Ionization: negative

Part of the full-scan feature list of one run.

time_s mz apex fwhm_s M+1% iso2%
375 645.305 4.1e0 5 - -
376 520.320 2.0e1 5 - -
376 162.987 1.5e1 5 - -
376 134.986 9.1e0 9 - -
376 757.221 4.1e0 5 - -
377 117.928 1.7e1 3 - -
377 190.933 9.2e0 6 - -
377 173.870 8.6e0 6 - -
378 160.846 6.1e0 5 - -
379 174.875 8.6e0 3 - -
379 469.167 6.1e0 4 - -
379 162.844 5.1e0 4 - -
379 100.935 1.3e1 4 - -
379 127.877 9.8e0 8 - -
379 478.095 9.1e0 5 - -
379 118.995 6.1e0 5 - -
380 134.899 8.1e0 7 - -
380 709.413 3.7e0 3 - -
381 690.106 1.2e1 6 - -
381 659.266 7.1e0 4 - -
381 170.874 4.1e0 4 - -
381 179.107 2.2e1 6 - -
382 133.011 7.1e0 7 - -
382 135.118 5.1e0 5 - -
383 675.251 1.5e1 4 - -
383 102.946 2.5e1 6 - -
383 595.123 8.1e0 5 - -
384 173.872 1.5e1 6 - -
385 145.933 1.4e1 3 - -
385 127.868 1.1e1 5 - -
385 665.366 5.1e0 5 - -
385 100.935 1.6e1 5 - -
385 617.260 9.8e0 9 - -
385 477.111 9.1e0 5 - -
386 677.120 1.1e1 7 - -
386 141.868 4.1e0 5 - -
387 206.975 2.0e1 4 - -
387 174.870 1.1e1 5 - -
388 134.990 1.1e1 12 - -
388 114.939 7.1e0 3 - -
389 563.354 7.1e0 6 - -
389 115.923 2.2e1 5 - -
389 545.323 1.1e1 4 - -
390 102.950 2.9e1 27 - -
390 218.869 1.5e1 4 - -
390 215.866 7.1e0 4 - -
392 145.927 1.1e1 10 - -
392 623.197 2.6e1 3 - -
392 118.991 8.7e0 6 - -
393 127.872 9.6e0 5 - -
393 125.872 1.9e1 2 - -
393 162.982 1.5e1 9 - -
393 165.901 5.1e0 4 - -
394 624.215 1.1e1 5 - -
395 137.007 3.3e1 5 - -
395 178.977 1.1e1 17 - -
395 789.254 5.9e0 4 - -
395 146.934 1.1e1 5 - -
395 134.892 1.0e1 3 - -
395 172.868 9.1e0 4 - -
395 123.904 6.1e0 5 - -
396 144.932 1.2e1 3 - -
396 103.921 1.0e1 4 - -
397 135.900 6.1e0 5 - -
398 125.872 1.6e1 5 - -
399 745.231 5.1e0 4 - -
399 162.977 1.1e1 4 - -
399 103.924 1.1e1 4 - -
399 169.877 6.1e0 6 - -
399 175.871 6.1e0 3 - -
401 160.842 6.2e0 5 - -
401 174.873 1.1e1 4 - -
401 144.933 4.3e0 4 - -
402 490.121 3.2e1 4 - -
402 217.862 6.6e0 6 - -
403 170.868 4.1e0 5 - -
403 723.326 4.1e0 4 - -
403 127.877 1.5e1 5 - -
403 146.935 1.4e1 7 - -
403 117.933 1.1e1 4 - -
404 118.929 5.1e0 3 - -
405 102.949 2.7e1 18 - -
405 157.867 4.1e0 4 - -
405 543.318 8.1e0 7 - -
406 535.073 7.1e0 5 - -
406 190.933 7.3e0 5 - -
407 707.375 4.1e0 4 - -
407 125.871 1.6e1 4 - -
407 134.898 7.5e0 5 - -
407 147.891 4.1e0 4 - -
408 183.015 1.8e1 4 - -
409 125.876 2.3e1 22 - -
409 144.926 1.1e1 7 - -
411 117.927 2.1e1 8 - -
411 146.939 1.7e1 7 - -
411 145.933 1.2e1 5 - -
411 103.920 1.2e1 5 - -
411 479.249 2.7e1 9 22 -
411 115.922 2.5e1 8 - -
411 101.933 4.6e0 5 - -
412 174.882 9.1e0 10 - -
413 469.774 7.1e0 5 - -
413 114.934 1.0e1 2 - -
413 262.856 9.1e0 4 - -
414 162.981 1.0e1 4 - -
414 125.929 7.1e0 6 - -
415 603.333 8.1e0 5 - -
416 146.935 1.4e1 2 - -
417 103.921 1.4e1 7 - -
417 677.120 7.1e0 6 - -
418 187.848 7.1e0 4 - -
418 218.866 1.4e1 4 - -
419 115.920 2.9e1 44 - -
419 480.243 6.1e0 3 - -
419 146.941 2.0e1 12 - -
421 134.893 1.4e1 4 - -
421 115.923 2.0e1 5 - -
422 127.873 1.3e1 18 - -
422 145.932 1.5e1 3 - -
422 174.875 1.0e1 8 - -
423 125.872 2.7e1 16 - -
424 229.017 6.7e0 6 - -
424 102.948 2.5e1 16 - -
424 134.983 1.3e1 4 - -
424 112.985 7.1e0 7 - -
424 665.322 4.1e0 5 - -
425 187.849 6.1e0 6 - -
425 334.796 5.1e0 4 - -
426 162.983 1.7e1 13 - -
426 117.933 1.3e1 4 - -
426 144.927 1.0e1 4 - -
426 134.896 9.1e0 4 - -
426 492.108 5.1e0 5 - -
427 112.989 8.1e0 3 - -
427 162.835 8.1e0 4 - -
428 173.868 9.7e0 3 - -
428 135.900 7.5e0 3 - -
428 172.869 7.1e0 3 - -
428 122.898 5.1e0 4 - -
429 262.855 1.1e1 4 - -
430 103.916 1.3e1 4 - -
430 145.935 1.2e1 3 - -
430 101.942 6.4e0 7 - -
432 206.976 2.1e1 5 - -
432 101.931 7.1e0 4 - -
433 173.872 1.4e1 5 - -
433 172.836 4.6e0 4 - -
434 178.977 9.7e0 4 - -
434 170.875 6.1e0 5 - -
434 857.469 5.1e0 4 - -
435 145.932 1.5e1 3 - -
435 218.866 1.4e1 7 - -
435 613.256 5.4e0 3 - -
436 125.929 1.0e1 10 - -
436 118.993 8.1e0 7 - -
436 141.865 5.1e0 8 - -
437 162.989 1.1e1 4 - -
437 123.906 6.1e0 8 - -
437 190.924 6.1e0 5 - -
438 217.862 1.1e1 5 - -
438 172.873 6.8e0 5 - -
438 112.983 6.1e0 7 - -
438 162.843 6.1e0 5 - -
438 242.181 2.6e1 7 - -
438 117.931 1.9e1 6 - -
438 133.018 3.0e0 4 - -
438 126.881 2.0e0 3 - -
439 242.177 2.2e1 4 - -
440 127.873 2.0e1 14 - -
440 114.940 9.1e0 2 - -
441 476.100 1.4e1 4 - -
441 101.948 7.1e0 4 - -
441 129.872 3.0e0 3 - -
442 146.940 1.6e1 8 - -
442 134.987 1.3e1 8 - -
442 103.924 9.6e0 3 - -
443 114.933 6.1e0 3 - -
444 135.905 8.1e0 5 - -
445 469.785 5.1e0 9 - -
446 114.937 9.2e0 4 - -
446 344.872 5.1e0 5 - -
446 145.929 9.1e0 5 - -
448 117.925 1.7e1 8 - -
448 262.859 1.0e1 3 - -
448 118.931 7.1e0 6 - -
449 103.920 1.1e1 6 - -
449 127.870 1.3e1 6 - -
450 217.863 1.0e1 7 - -
450 178.975 9.4e0 5 - -
450 141.874 5.1e0 4 - -
451 103.916 1.5e1 4 - -
451 162.988 1.1e1 7 - -
451 173.872 1.5e1 9 - -
451 476.103 1.1e1 3 - -
452 145.931 1.6e1 13 - -
452 162.836 6.1e0 7 - -
453 123.905 1.0e1 5 - -
454 101.940 1.0e1 8 - -
455 127.869 1.0e1 5 - -
455 125.933 7.4e0 4 - -
456 141.866 4.1e0 4 - -
456 143.993 3.0e0 4 - -
457 117.931 1.8e1 5 - -
457 174.876 1.2e1 5 - -
457 153.870 6.7e0 4 - -
458 134.989 1.4e1 5 - -
459 183.016 1.4e1 6 - -
459 206.834 4.1e0 4 - -
460 206.977 1.8e1 3 - -
460 174.869 8.3e0 3 - -
460 151.876 4.1e0 6 - -
461 134.893 1.3e1 5 - -
461 118.929 9.1e0 4 - -
461 205.832 6.1e0 4 - -
461 103.919 1.5e1 6 - -
461 127.872 1.5e1 9 - -
461 173.877 1.1e1 4 - -
461 112.983 4.1e0 7 - -
463 101.943 8.9e0 8 - -
463 127.939 4.1e0 4 - -
463 177.906 2.0e0 4 - -
463 207.837 7.1e0 6 - -
463 134.865 5.1e0 6 - -
463 178.839 4.1e0 3 - -
464 115.923 3.3e1 10 - -
464 162.841 8.1e0 7 - -
464 165.908 4.1e0 5 - -
464 103.922 1.7e1 11 - -
464 144.921 1.2e1 6 - -
465 272.802 6.1e0 4 - -
465 660.258 2.0e0 5 - -
465 692.259 2.0e0 4 - -
465 147.893 5.1e0 3 - -
465 561.076 2.0e0 4 - -
466 206.974 2.2e1 5 - -
466 117.927 1.6e1 5 - -
466 180.908 6.1e0 3 - -
466 300.874 6.1e0 5 - -
466 113.926 5.1e0 4 - -
466 137.899 6.1e0 2 - -
466 1010.398 2.0e0 5 - -
466 379.780 2.0e0 3 - -
467 183.014 1.0e1 2 - -
467 118.991 8.1e0 6 - -
467 126.880 5.1e0 5 - -
468 134.990 1.2e1 11 - -
468 187.844 3.0e0 5 - -
468 199.803 3.0e0 4 - -
468 137.008 3.7e1 13 - -
468 125.928 1.3e1 4 - -
468 123.899 8.1e0 7 - -
468 469.791 7.1e0 6 - -
469 126.931 3.0e0 5 - -
469 180.862 7.2e0 10 - -
469 122.888 4.1e0 6 - -
469 128.874 3.0e0 5 - -
470 162.840 9.1e0 3 - -
470 112.983 5.1e0 9 - -
470 118.996 7.1e0 5 - -
471 102.949 3.4e1 49 - -
471 103.919 1.2e1 3 - -
471 147.884 4.1e0 4 - -
471 475.813 2.0e0 5 - -
471 493.219 2.0e0 4 - -
472 183.015 1.3e1 4 - -
472 128.934 3.0e0 4 - -
472 103.922 1.4e1 9 - -
473 137.011 3.6e1 8 - -
473 125.874 1.8e1 2 - -
473 170.833 6.1e0 6 - -
473 527.247 3.0e0 6 - -
473 127.939 3.0e0 3 - -
473 562.081 8.7e0 4 - -
473 136.893 6.9e0 5 - -
474 162.848 6.0e0 2 - -
474 182.911 3.0e0 5 - -
474 187.980 4.9e0 5 - -
474 150.912 4.1e0 4 - -
475 145.933 1.2e1 9 - -
475 206.974 1.7e1 6 - -
475 100.929 1.5e1 5 - -
476 100.933 2.5e1 23 - -
476 190.927 1.0e1 3 - -
477 119.914 6.1e0 2 - -
477 153.875 5.1e0 5 - -
477 127.870 1.5e1 6 - -
477 171.874 8.1e0 4 - -
477 118.933 7.6e0 4 - -
478 125.874 2.0e1 6 - -
478 134.988 1.1e1 5 - -
478 144.921 1.0e1 6 - -
478 157.868 5.1e0 6 - -
478 198.858 3.0e0 3 - -
478 134.893 1.7e1 9 - -
478 135.901 9.1e0 4 - -
479 563.107 3.0e1 2 - -
479 218.870 1.0e1 3 - -
479 518.102 8.1e0 5 - -
479 110.952 3.0e0 4 - -
479 178.979 8.1e0 4 - -
480 162.987 1.1e1 6 - -
480 401.797 3.0e0 5 - -
480 534.108 2.0e1 7 - -
480 147.896 3.0e0 3 - -
481 137.008 3.8e1 10 - -
482 183.017 1.3e1 4 - -
482 134.991 9.5e0 3 - -
482 103.918 1.6e1 8 - -
482 634.035 1.1e1 5 - -
482 136.890 5.1e0 3 - -
483 146.939 1.6e1 7 - -
483 190.932 9.1e0 3 - -
483 379.798 4.1e0 3 - -
483 114.937 1.5e1 12 - -
483 162.980 1.5e1 4 - -
483 270.860 5.1e0 4 - -
484 174.872 1.3e1 4 - -
485 562.095 2.5e1 5 - -
485 101.942 1.0e1 3 - -
485 179.841 5.1e0 3 - -
485 123.899 6.2e0 5 - -
486 125.875 2.4e1 5 - -
486 173.873 1.8e1 2 - -
486 557.307 4.1e0 4 - -
486 169.903 4.1e0 6 - -
487 125.930 1.5e1 3 - -
487 118.994 8.1e0 6 - -
487 172.831 7.1e0 5 - -
487 178.981 1.2e1 3 - -
488 117.928 2.2e1 4 - -
488 100.934 2.3e1 17 - -
488 157.864 5.1e0 2 - -
489 137.010 3.9e1 15 - -
489 216.865 5.7e0 3 - -
492 173.871 1.5e1 3 - -
492 352.855 5.1e0 6 - -
492 115.920 3.6e1 42 - -
492 146.944 1.6e1 3 - -
493 563.108 2.0e1 6 - -
493 127.868 1.8e1 7 - -
493 125.931 1.3e1 4 - -
493 162.840 1.2e1 6 - -
493 112.984 1.1e1 3 - -
493 118.938 6.1e0 3 - -
493 161.916 3.0e0 5 - -
494 174.877 1.4e1 4 - -
495 134.993 1.3e1 4 - -
496 562.101 2.1e1 5 - -
496 262.865 1.2e1 4 - -
496 187.850 7.1e0 7 - -
496 145.933 1.5e1 6 - -
496 118.996 6.1e0 3 - -
496 197.810 4.4e0 3 - -
496 161.916 3.0e0 5 - -
497 165.897 5.1e0 4 - -
498 103.919 1.9e1 10 - -
498 190.928 5.1e0 4 - -
499 162.980 1.4e1 4 - -
499 469.784 7.1e0 5 - -
499 425.110 5.1e0 6 - -
499 195.813 4.5e0 4 - -
500 199.794 3.0e0 5 - -
501 563.095 5.6e0 4 - -
501 127.872 1.5e1 10 - -
501 163.879 5.1e0 4 - -
502 123.903 9.1e0 8 - -
502 235.929 4.1e0 5 - -
502 160.846 1.6e1 3 - -
502 401.810 3.0e0 5 - -
503 112.986 8.1e0 4 - -
503 147.900 6.1e0 4 - -
503 101.941 1.1e1 4 - -
503 170.835 8.1e0 4 - -
503 119.913 5.1e0 4 - -
504 102.947 2.7e1 8 - -
504 604.627 2.0e0 5 - -
504 130.894 2.0e0 3 - -
504 102.951 2.7e1 16 - -
504 103.924 1.4e1 4 - -
504 217.866 1.2e1 6 - -
504 141.871 9.1e0 6 - -
504 143.992 4.1e0 4 - -
505 216.852 7.1e0 5 - -
505 200.864 4.1e0 5 - -
505 157.862 5.1e0 4 - -
506 262.863 9.1e0 6 - -
506 527.276 4.1e0 5 - -
506 146.889 3.0e0 3 - -
506 125.931 1.4e1 4 - -
506 112.982 5.1e0 5 - -
506 1028.354 2.0e0 3 - -
507 134.988 1.4e1 6 - -
507 188.899 5.1e0 3 - -
507 315.177 2.0e0 5 - -
507 173.873 1.3e1 4 - -
507 127.940 5.1e0 5 - -
507 214.875 2.0e0 5 - -
508 134.984 9.7e0 7 - -
509 127.872 1.6e1 5 - -
509 159.866 6.1e0 5 - -
